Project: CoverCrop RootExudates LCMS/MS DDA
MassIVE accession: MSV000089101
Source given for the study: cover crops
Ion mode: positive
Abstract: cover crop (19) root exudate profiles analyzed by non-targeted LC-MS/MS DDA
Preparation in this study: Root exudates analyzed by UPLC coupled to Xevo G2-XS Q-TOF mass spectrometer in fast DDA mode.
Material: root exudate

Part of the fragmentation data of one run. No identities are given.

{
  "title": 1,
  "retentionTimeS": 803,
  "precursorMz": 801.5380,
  "mz": [99.078,146.117,234.175,235.141,313.248,349.255,363.239,413.987,419.166,457.332,465.343,543.862,695.767,764.531,766.530,773.779,782.085,801.542],
  "intensity": [1,1,1,1,1,1,1,1,1,1,1,1,1,1,1,1,1,100]
}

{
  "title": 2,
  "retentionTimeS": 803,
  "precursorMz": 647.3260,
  "mz": [155.109,169.034,172.100,176.143,180.893,280.195,293.177,302.081,338.115,347.263,392.111,413.064,433.257,546.382,564.376,602.423,620.399,629.435],
  "intensity": [45,43,35,67,59,65,37,41,49,39,100,65,63,51,39,67,55,39]
}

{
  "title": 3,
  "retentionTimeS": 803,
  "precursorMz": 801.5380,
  "mz": [115.086,233.171,242.261,253.104,293.044,295.796,461.167,479.409,505.345,526.216,543.759,720.492,729.406,756.600,759.486,770.537,783.721,801.544],
  "intensity": [3,1,1,1,1,2,1,2,1,1,1,2,1,1,1,1,1,100]
}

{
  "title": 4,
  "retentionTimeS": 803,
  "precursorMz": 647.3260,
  "mz": [157.100,157.111,245.199,266.226,322.305,332.222,405.249,412.843,424.990,475.347,531.363,563.366,563.470,591.366,611.499,621.085,629.502,629.533],
  "intensity": [19,100,20,30,58,29,22,26,22,24,35,21,25,20,29,29,29,31]
}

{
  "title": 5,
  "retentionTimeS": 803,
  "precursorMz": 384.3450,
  "mz": [57.073,81.069,93.067,97.101,133.106,138.137,145.104,151.155,160.996,177.175,246.196,271.246,272.202,286.222,295.128,302.255,310.922,357.052],
  "intensity": [26,26,30,29,63,36,25,100,27,47,26,36,51,39,27,26,35,31]
}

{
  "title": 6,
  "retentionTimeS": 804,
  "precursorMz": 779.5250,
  "mz": [117.089,137.104,181.093,218.025,241.017,244.158,287.196,298.234,538.212,542.386,548.332,550.798,567.344,633.099,656.897,674.443,772.626,779.526],
  "intensity": [5,4,5,3,3,2,3,4,2,5,4,4,2,3,3,2,3,100]
}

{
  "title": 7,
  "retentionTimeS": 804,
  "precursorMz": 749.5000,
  "mz": [96.927,117.094,173.112,192.146,233.180,277.116,336.315,492.699,513.784,564.512,584.900,661.411,663.498,687.315,711.428,722.549,745.332],
  "intensity": [56,69,44,100,71,47,64,47,56,40,76,42,40,40,40,87,60]
}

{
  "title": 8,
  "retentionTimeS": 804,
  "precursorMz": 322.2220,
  "mz": [70.073,142.080,149.023,157.098,196.109,203.119,209.122,223.141,234.044,235.126,236.146,243.209,248.991,263.124,281.055,282.220,305.168,307.227],
  "intensity": [16,22,21,19,34,35,26,27,16,17,31,18,19,18,100,43,35,17]
}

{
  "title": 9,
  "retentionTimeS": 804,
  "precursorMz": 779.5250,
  "mz": [87.043,101.059,159.140,180.112,195.113,281.135,411.330,466.351,488.277,492.113,493.384,550.437,588.990,675.354,707.405,724.380,771.540,779.536],
  "intensity": [2,2,2,2,2,2,2,4,2,2,1,2,2,2,2,2,12,100]
}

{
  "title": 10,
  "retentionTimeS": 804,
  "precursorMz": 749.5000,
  "mz": [117.092,161.122,221.019,236.159,323.262,345.223,471.383,504.814,506.288,561.406,663.438,700.471,707.948,709.452,721.502,732.444,740.453,749.507],
  "intensity": [5,4,6,4,4,6,3,3,7,3,3,3,3,3,3,3,5,100]
}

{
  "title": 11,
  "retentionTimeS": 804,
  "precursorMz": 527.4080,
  "mz": [89.060,133.086,133.093,135.079,136.080,151.073,156.105,177.115,227.207,316.229,328.199,359.148,386.213,401.217,429.311,456.192,491.434,509.433],
  "intensity": [37,57,83,46,50,44,100,44,54,50,40,42,65,50,46,40,58,50]
}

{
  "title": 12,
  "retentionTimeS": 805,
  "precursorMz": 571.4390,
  "mz": [89.059,89.068,90.063,156.056,177.106,177.117,283.258,351.243,372.233,375.232,379.377,385.222,416.508,471.289,515.326,527.383,530.941,531.434],
  "intensity": [54,46,46,46,59,59,51,49,100,51,49,56,59,49,76,85,46,83]
}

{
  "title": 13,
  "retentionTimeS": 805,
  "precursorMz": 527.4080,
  "mz": [81.069,139.911,178.123,215.114,223.857,227.137,258.105,264.167,295.216,328.326,370.272,411.294,446.791,447.703,492.413,510.436,510.498],
  "intensity": [27,24,38,35,26,32,32,24,26,100,35,30,28,24,27,24,26]
}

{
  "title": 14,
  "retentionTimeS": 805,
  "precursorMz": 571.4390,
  "mz": [133.110,150.141,179.112,247.177,260.042,285.234,317.184,327.208,335.020,371.232,455.175,502.379,508.423,530.225,530.398,531.439,553.203,553.369],
  "intensity": [100,46,34,27,55,30,28,54,36,40,30,30,40,31,39,42,57,28]
}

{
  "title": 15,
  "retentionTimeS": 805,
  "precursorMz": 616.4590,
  "mz": [71.091,175.136,194.152,201.123,239.207,327.254,328.257,341.238,351.281,371.239,389.252,391.112,496.125,534.964,557.564,581.432,588.449,600.412],
  "intensity": [3,6,3,8,3,100,23,4,3,3,5,6,4,3,4,4,4,10]
}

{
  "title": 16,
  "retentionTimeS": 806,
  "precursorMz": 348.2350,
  "mz": [95.093,121.111,131.083,170.152,171.005,189.164,193.087,207.102,210.128,265.100,271.167,288.144,289.172,290.182,292.108,306.205,306.223,317.310],
  "intensity": [100,84,35,31,32,32,31,35,40,37,63,31,31,32,45,42,39,47]
}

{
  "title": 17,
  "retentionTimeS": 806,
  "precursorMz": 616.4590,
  "mz": [85.107,87.046,95.091,117.093,129.060,151.087,201.112,201.120,214.162,320.941,327.255,327.273,328.258,345.274,365.108,401.213,598.533,599.318],
  "intensity": [4,5,7,6,4,4,7,3,4,5,100,17,8,3,4,3,3,3]
}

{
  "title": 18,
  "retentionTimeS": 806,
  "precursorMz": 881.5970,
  "mz": [227.136,329.160,367.272,437.006,542.374,617.939,632.101,706.372,774.792,836.326,838.295,841.445,859.500,864.607,865.606,881.591],
  "intensity": [4,5,6,4,4,4,4,7,4,4,7,4,4,4,6,100]
}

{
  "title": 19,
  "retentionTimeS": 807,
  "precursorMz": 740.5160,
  "mz": [101.061,178.124,207.126,218.146,243.107,244.164,306.268,321.230,348.189,417.252,423.425,439.453,488.092,570.511,649.415,678.928,699.486,700.983],
  "intensity": [100,39,32,68,35,36,39,33,48,42,70,74,35,42,38,54,36,65]
}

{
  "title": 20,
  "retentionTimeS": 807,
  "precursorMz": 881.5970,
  "mz": [101.095,117.098,189.160,204.145,312.216,335.306,350.246,407.165,428.250,538.996,588.145,848.561,867.871,881.596],
  "intensity": [2,4,2,4,2,3,4,2,2,3,3,2,3,100]
}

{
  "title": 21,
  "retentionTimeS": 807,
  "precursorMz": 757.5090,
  "mz": [108.084,116.083,136.100,246.143,262.227,281.056,341.194,375.224,415.360,429.059,574.147,639.633,645.460,648.391,716.422,717.376,739.602,757.516],
  "intensity": [1,1,1,1,1,1,1,1,1,1,1,1,1,1,2,1,1,100]
}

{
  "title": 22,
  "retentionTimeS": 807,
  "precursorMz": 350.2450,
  "mz": [81.073,125.098,133.078,151.062,173.144,177.009,195.104,226.143,235.088,235.134,266.107,279.199,280.151,280.205,294.076,309.248,314.282,350.243],
  "intensity": [29,23,57,19,22,33,38,100,27,32,20,20,30,21,25,21,25,36]
}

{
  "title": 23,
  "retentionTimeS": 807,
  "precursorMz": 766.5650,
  "mz": [60.057,117.092,117.098,145.125,151.145,175.130,252.199,370.402,459.291,466.218,482.314,497.304,567.334,578.472,632.052,673.383,744.451,766.572],
  "intensity": [27,100,32,100,28,55,38,28,34,34,59,33,54,43,71,40,41,85]
}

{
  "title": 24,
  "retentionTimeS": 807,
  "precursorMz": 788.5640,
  "mz": [101.064,117.087,117.092,288.695,299.719,330.286,407.281,479.344,533.384,546.342,671.422,686.824,753.580,771.024,771.619,774.653,783.898,788.569],
  "intensity": [6,5,13,8,5,5,6,5,6,7,6,5,6,6,6,6,6,100]
}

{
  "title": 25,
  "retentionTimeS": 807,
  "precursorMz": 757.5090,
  "mz": [117.093,187.119,205.088,355.063,374.215,429.098,458.029,470.081,503.130,540.851,572.364,573.591,591.792,650.603,717.211,726.434,736.296,757.518],
  "intensity": [2,1,1,1,1,1,1,1,1,1,1,1,1,1,1,1,1,100]
}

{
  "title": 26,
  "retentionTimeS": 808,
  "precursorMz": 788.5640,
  "mz": [117.085,125.060,127.073,186.127,291.811,369.362,398.359,465.332,509.391,639.412,639.435,663.418,720.975,737.697,755.576,769.181,787.045,788.575],
  "intensity": [6,6,5,11,7,6,9,7,6,12,10,6,7,7,12,9,8,100]
}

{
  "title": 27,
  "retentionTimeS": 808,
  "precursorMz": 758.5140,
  "mz": [59.051,156.102,175.137,266.190,281.042,287.223,408.087,447.380,565.588,569.411,587.539,602.143,607.388,665.920,678.514,688.484,741.508,758.519],
  "intensity": [1,1,1,1,1,2,1,3,1,1,1,1,1,1,2,1,1,100]
}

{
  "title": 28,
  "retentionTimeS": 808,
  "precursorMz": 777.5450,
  "mz": [81.033,117.092,157.098,157.104,175.132,215.145,233.172,233.179,236.145,256.222,302.204,302.707,319.173,429.286,507.073,549.346,592.335,777.541],
  "intensity": [18,37,16,36,20,59,20,41,17,18,35,70,17,20,31,29,21,100]
}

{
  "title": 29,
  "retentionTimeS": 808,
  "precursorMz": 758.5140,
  "mz": [99.078,117.092,175.140,204.072,497.221,528.269,538.376,563.534,565.520,585.019,630.687,634.466,651.355,676.987,678.026,681.961,723.468,758.521],
  "intensity": [1,1,3,2,1,1,1,1,1,1,1,1,1,1,2,2,1,100]
}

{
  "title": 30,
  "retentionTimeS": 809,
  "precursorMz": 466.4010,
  "mz": [88.020,101.062,111.041,111.049,113.093,128.074,129.053,129.073,133.084,182.152,182.164,183.155,210.147,211.153,224.167,239.144,411.240,439.389],
  "intensity": [3,3,6,6,7,42,5,3,3,16,7,5,100,4,5,3,4,3]
}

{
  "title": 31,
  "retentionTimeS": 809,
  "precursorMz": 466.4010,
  "mz": [83.087,100.083,100.107,100.117,111.043,128.071,128.079,129.077,182.154,182.162,183.157,210.124,210.148,210.158,211.168,425.153,425.354,449.167],
  "intensity": [5,9,4,8,14,41,7,7,37,10,8,6,100,54,12,6,5,4]
}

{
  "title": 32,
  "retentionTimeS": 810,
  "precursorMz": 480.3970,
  "mz": [80.976,98.983,98.988,100.116,113.137,157.010,173.132,224.201,226.225,230.139,238.210,239.101,251.151,267.212,310.315,364.362,406.336,441.305],
  "intensity": [6,100,53,8,7,4,3,3,3,4,5,13,3,3,4,3,3,10]
}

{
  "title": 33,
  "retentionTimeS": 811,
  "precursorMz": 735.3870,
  "mz": [59.043,99.077,117.092,137.107,173.116,227.199,297.183,325.036,385.177,412.236,433.216,463.312,513.957,577.042,648.353,707.446,730.534,735.392],
  "intensity": [1,1,5,2,1,2,1,1,1,1,1,1,1,1,1,1,1,100]
}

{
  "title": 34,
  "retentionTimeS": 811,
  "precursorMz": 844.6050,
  "mz": [147.089,159.133,232.131,257.084,258.138,261.247,327.276,399.296,410.351,495.430,576.370,576.919,580.849,657.418,737.541,832.400,839.599,844.595],
  "intensity": [9,8,9,13,7,7,28,11,8,8,10,8,9,10,8,17,7,100]
}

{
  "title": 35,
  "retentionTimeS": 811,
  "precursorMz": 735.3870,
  "mz": [109.073,115.081,117.095,175.133,217.165,233.180,239.183,290.719,330.209,342.247,460.761,553.507,572.385,609.445,662.628,693.426,693.471,735.396],
  "intensity": [1,1,1,2,1,4,2,1,1,1,1,1,1,1,1,1,1,100]
}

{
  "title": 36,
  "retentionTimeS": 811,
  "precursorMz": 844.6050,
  "mz": [221.144,252.195,269.133,357.087,386.321,401.224,437.179,439.317,489.480,527.374,547.406,558.100,559.213,637.435,737.435,804.345,817.481,844.597],
  "intensity": [7,5,4,4,4,6,4,4,5,9,6,6,4,8,4,7,4,100]
}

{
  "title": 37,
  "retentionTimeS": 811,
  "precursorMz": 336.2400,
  "mz": [121.065,157.105,164.098,168.000,169.000,209.119,223.140,223.152,236.103,255.188,264.169,278.191,291.123,293.207,319.299,321.229,332.988,336.239],
  "intensity": [11,24,8,40,85,8,30,26,8,8,11,9,8,19,9,10,11,100]
}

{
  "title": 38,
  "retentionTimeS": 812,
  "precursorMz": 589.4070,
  "mz": [117.082,257.214,318.223,371.245,380.363,389.246,395.305,439.268,441.297,445.370,461.468,462.416,473.940,503.654,516.286,547.176,549.389,572.513],
  "intensity": [26,25,74,81,32,29,30,84,90,29,30,100,30,27,25,25,25,27]
}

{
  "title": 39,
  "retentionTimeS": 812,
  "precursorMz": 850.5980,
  "mz": [117.091,118.099,186.122,186.131,215.144,230.151,252.166,273.182,288.200,347.989,353.234,374.195,486.345,551.502,749.957,753.567,806.687,842.567],
  "intensity": [66,31,82,46,100,45,31,76,38,34,31,31,42,50,32,31,34,61]
}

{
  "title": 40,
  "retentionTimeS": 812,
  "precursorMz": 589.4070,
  "mz": [149.023,149.131,171.142,207.138,232.177,235.132,241.119,269.129,279.212,302.101,317.244,335.161,410.452,467.821,503.285,516.522,533.329,572.591],
  "intensity": [57,39,100,54,43,61,46,39,46,52,43,50,41,39,72,39,57,48]
}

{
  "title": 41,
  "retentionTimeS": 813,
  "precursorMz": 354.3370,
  "mz": [83.089,88.074,95.089,97.096,102.094,109.102,123.118,189.078,213.218,251.778,255.191,272.147,291.917,298.255,318.244,326.148],
  "intensity": [74,55,100,68,74,47,97,58,76,53,53,63,74,47,47,50]
}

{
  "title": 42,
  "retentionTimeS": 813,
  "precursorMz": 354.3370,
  "mz": [59.054,97.098,102.096,130.121,145.068,157.100,159.106,161.098,175.984,187.192,192.104,192.990,225.165,285.068,295.223,296.232,297.195,315.041],
  "intensity": [92,32,32,41,34,48,100,49,34,34,48,39,35,58,34,39,52,52]
}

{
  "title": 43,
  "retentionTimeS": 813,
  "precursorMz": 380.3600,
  "mz": [144.139,298.310,298.336,299.313,299.341],
  "intensity": [2,100,5,14,2]
}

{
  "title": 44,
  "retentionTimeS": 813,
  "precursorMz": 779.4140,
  "mz": [170.115,175.128,184.981,252.198,266.214,289.168,315.267,326.232,333.246,479.298,492.408,578.446,578.479,592.498,610.352,647.490,762.569,779.422],
  "intensity": [1,1,2,2,1,1,1,1,1,1,1,2,1,1,1,1,1,100]
}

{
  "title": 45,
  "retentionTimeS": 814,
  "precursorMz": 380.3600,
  "mz": [88.079,298.311,299.309,299.333],
  "intensity": [5,100,18,4]
}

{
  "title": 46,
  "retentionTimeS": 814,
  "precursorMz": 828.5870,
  "mz": [59.054,115.078,117.085,157.100,233.173,244.161,255.163,360.750,404.201,409.358,549.428,563.947,608.439,612.874,700.976,755.587,775.574,828.575],
  "intensity": [33,67,59,45,70,59,46,41,40,65,33,41,64,37,48,35,37,100]
}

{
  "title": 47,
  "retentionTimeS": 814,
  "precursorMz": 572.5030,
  "mz": [133.085,253.272,264.271,265.252,270.152,282.283,283.287,283.296,300.279,300.289,301.295,417.237,513.365,519.504,536.498,537.508,554.515,555.513],
  "intensity": [4,6,7,6,8,38,14,6,9,20,7,5,12,5,12,7,100,7]
}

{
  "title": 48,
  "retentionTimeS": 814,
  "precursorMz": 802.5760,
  "mz": [109.090,133.085,204.156,217.151,233.169,233.183,305.229,407.308,408.300,410.063,489.055,531.323,605.086,605.406,678.479,678.504,785.471,802.576],
  "intensity": [5,4,5,4,5,5,9,6,4,5,5,4,4,12,8,4,4,100]
}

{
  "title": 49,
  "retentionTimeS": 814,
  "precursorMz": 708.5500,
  "mz": [130.094,180.113,199.163,227.197,227.208,228.163,256.213,360.270,409.269,413.326,480.087,607.375,608.392,621.370,642.623,663.438,663.466,664.442],
  "intensity": [9,7,5,98,100,5,5,5,6,5,6,6,6,6,5,5,19,5]
}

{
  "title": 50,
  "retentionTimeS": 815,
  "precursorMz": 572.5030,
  "mz": [264.267,265.275,282.274,282.291,283.288,300.287,301.286,316.815,318.292,363.155,506.502,518.495,518.521,533.409,536.506,554.518,555.510,555.525],
  "intensity": [73,18,62,14,19,33,6,6,6,6,13,11,11,7,18,100,10,29]
}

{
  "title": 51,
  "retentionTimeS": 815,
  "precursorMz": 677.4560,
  "mz": [99.117,111.125,115.074,116.069,215.158,233.177,285.208,294.160,298.251,311.335,415.250,430.269,495.218,590.030,617.938,641.516,659.475,677.456],
  "intensity": [7,4,4,5,4,9,5,5,7,6,4,6,4,6,4,4,4,100]
}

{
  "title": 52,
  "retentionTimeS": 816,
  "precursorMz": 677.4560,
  "mz": [59.047,115.078,117.093,157.126,205.161,217.188,233.178,267.281,407.296,475.806,480.421,545.274,555.898,595.379,615.536,623.542,649.534,670.113],
  "intensity": [24,25,19,100,30,20,31,21,18,32,25,22,29,18,20,74,30,21]
}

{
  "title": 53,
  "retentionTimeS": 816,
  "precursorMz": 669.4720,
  "mz": [117.092,142.156,157.119,194.997,224.161,247.244,310.190,321.224,326.128,369.384,376.274,485.425,539.175,555.348,596.360,629.470,629.535,657.708],
  "intensity": [100,31,38,38,37,63,40,35,31,35,37,38,85,46,32,31,42,31]
}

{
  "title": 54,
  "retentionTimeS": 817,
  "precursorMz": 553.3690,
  "mz": [139.001,177.111,263.210,265.161,294.292,313.157,313.185,314.180,314.194,315.176,327.185,368.283,462.468,491.404,512.382,524.390],
  "intensity": [2,2,2,4,3,2,100,4,5,2,2,2,2,2,2,5]
}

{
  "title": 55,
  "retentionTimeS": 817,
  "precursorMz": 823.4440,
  "mz": [59.049,114.055,118.105,223.072,297.278,325.217,333.180,403.304,447.294,452.393,487.161,602.458,627.609,771.604,778.692,782.527,793.526,823.444],
  "intensity": [1,1,1,2,2,3,1,2,1,2,1,2,1,2,2,1,1,100]
}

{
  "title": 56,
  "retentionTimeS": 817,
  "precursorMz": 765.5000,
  "mz": [57.037,101.059,101.071,117.090,175.135,215.174,271.199,408.311,492.360,509.162,517.389,530.459,541.383,542.523,656.502,697.510,724.306,732.544],
  "intensity": [100,39,84,82,95,58,58,32,33,37,28,41,38,37,28,42,32,33]
}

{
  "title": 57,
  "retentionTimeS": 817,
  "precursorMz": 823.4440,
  "mz": [117.089,197.146,283.844,299.169,395.978,424.256,435.300,491.365,511.215,517.809,522.235,576.451,643.311,699.498,740.442,804.961,806.368,823.435],
  "intensity": [2,2,3,2,2,2,2,2,2,2,2,4,2,2,4,2,2,100]
}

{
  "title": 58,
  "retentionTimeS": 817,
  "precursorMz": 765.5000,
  "mz": [97.068,117.087,175.139,233.169,237.099,281.257,367.276,440.839,488.477,575.482,579.375,666.145,684.961,685.510,743.471,747.538,748.648,765.501],
  "intensity": [3,5,3,5,4,8,3,3,3,3,3,3,3,3,3,3,4,100]
}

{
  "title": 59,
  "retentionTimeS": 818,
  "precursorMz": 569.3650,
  "mz": [59.050,89.056,89.061,109.104,133.086,177.112,183.169,222.194,265.166,327.206,329.173,332.216,371.214,371.240,374.307,471.340,478.481,552.512],
  "intensity": [13,15,35,19,100,31,29,17,17,13,15,17,15,90,31,16,14,26]
}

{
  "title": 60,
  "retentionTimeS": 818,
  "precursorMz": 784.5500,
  "mz": [115.076,117.088,117.095,157.103,158.100,175.130,186.127,234.174,275.722,302.204,374.729,485.326,512.478,526.214,582.045,688.429,707.457,750.643],
  "intensity": [16,24,100,43,26,31,19,16,30,25,16,17,22,24,24,22,16,24]
}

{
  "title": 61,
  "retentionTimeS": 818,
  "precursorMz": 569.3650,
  "mz": [85.102,89.064,115.077,133.002,133.083,139.087,177.113,237.224,283.176,312.302,371.219,381.231,489.301,493.410,501.141,528.272,528.298,558.774],
  "intensity": [24,59,25,19,100,22,19,20,20,25,39,19,19,25,23,29,19,38]
}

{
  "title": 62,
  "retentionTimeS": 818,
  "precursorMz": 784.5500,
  "mz": [117.087,139.073,176.140,186.123,207.177,215.143,239.133,245.164,273.182,446.316,462.267,505.336,531.428,545.373,574.373,575.275,629.378,677.467],
  "intensity": [25,14,12,100,16,38,14,15,30,23,19,17,17,23,16,16,46,16]
}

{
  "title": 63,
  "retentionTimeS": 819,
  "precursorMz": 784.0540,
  "mz": [117.094,157.134,175.129,186.120,186.131,215.140,215.148,255.158,273.190,302.208,302.722,303.202,360.749,487.329,558.281,719.488,738.499,784.051],
  "intensity": [64,27,89,47,62,31,27,24,48,63,61,23,27,23,23,26,27,100]
}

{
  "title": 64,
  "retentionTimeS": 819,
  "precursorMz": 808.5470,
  "mz": [100.114,117.089,241.126,287.133,418.824,492.350,531.480,584.516,585.721,636.088,674.429,686.481,691.608,722.956,773.539,790.465,793.728,808.553],
  "intensity": [2,1,1,2,1,1,3,2,2,3,2,1,2,1,3,1,2,100]
}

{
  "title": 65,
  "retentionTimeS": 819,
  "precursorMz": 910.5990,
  "mz": [327.289,331.223,499.323,574.344,592.512,604.363,633.489,690.469,806.991,845.058,893.885],
  "intensity": [64,75,64,79,86,64,100,79,93,75,68]
}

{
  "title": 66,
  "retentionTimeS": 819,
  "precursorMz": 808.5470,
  "mz": [115.069,176.134,227.200,233.173,285.801,311.344,416.231,448.355,499.361,552.387,553.291,648.941,662.983,734.488,739.723,757.500,763.460,808.550],
  "intensity": [1,1,1,1,1,2,1,1,4,1,1,4,1,2,2,1,2,100]
}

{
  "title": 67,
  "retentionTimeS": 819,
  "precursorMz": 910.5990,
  "mz": [74.100,175.134,278.708,304.266,511.419,525.318,585.440,591.382,668.283,730.581,904.451],
  "intensity": [66,63,100,66,57,74,51,57,74,57,51]
}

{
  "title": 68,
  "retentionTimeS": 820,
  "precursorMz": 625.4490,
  "mz": [131.064,161.098,211.096,267.166,279.074,322.026,340.743,354.911,487.288,513.412,523.803,525.295,579.477,585.278,585.395,585.449,608.994,615.712],
  "intensity": [32,52,39,38,36,43,59,64,36,43,95,36,39,54,100,45,43,39]
}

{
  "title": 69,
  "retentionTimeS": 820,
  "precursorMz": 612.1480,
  "mz": [207.039,208.035,223.059,223.074,224.066,267.008,281.056,282.047,282.056,297.081,311.297,313.179,327.203,355.073,356.078,368.381,371.112,451.324],
  "intensity": [23,10,44,30,10,7,100,11,33,21,11,7,10,99,12,9,8,10]
}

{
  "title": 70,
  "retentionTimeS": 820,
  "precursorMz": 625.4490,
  "mz": [87.051,133.103,147.116,171.149,281.248,293.258,298.279,299.274,337.264,343.225,374.234,389.213,425.279,426.698,541.342,562.497,562.517,581.422],
  "intensity": [68,45,38,64,74,92,100,45,55,45,49,38,40,43,47,51,45,45]
}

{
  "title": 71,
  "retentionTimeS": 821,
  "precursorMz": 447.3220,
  "mz": [147.064,149.024,149.032,150.027,150.037,165.081,200.051,207.026,207.034,219.126,223.060,341.040,407.408],
  "intensity": [4,100,21,6,2,2,2,4,10,3,5,7,4]
}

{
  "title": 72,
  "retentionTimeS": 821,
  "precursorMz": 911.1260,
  "mz": [157.124,173.118,291.223,431.230,437.827,500.387,631.449,657.510,661.780,802.445,829.950,836.595,872.182,892.821,902.077,909.518,911.122],
  "intensity": [3,8,3,7,5,9,4,4,3,5,3,4,3,4,4,5,100]
}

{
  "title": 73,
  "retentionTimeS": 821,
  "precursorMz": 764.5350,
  "mz": [115.071,137.103,175.138,221.138,267.150,298.234,309.092,345.222,397.148,503.107,503.124,531.353,552.548,595.380,723.555,724.927,730.908,764.526],
  "intensity": [28,24,22,35,29,23,23,23,34,42,20,24,21,26,37,26,28,100]
}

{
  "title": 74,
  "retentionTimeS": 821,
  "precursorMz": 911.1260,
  "mz": [127.150,175.132,478.311,563.469,591.887,596.489,683.415,737.487,750.338,823.538,830.639,893.605,911.119],
  "intensity": [3,4,5,3,4,3,6,3,3,3,7,7,100]
}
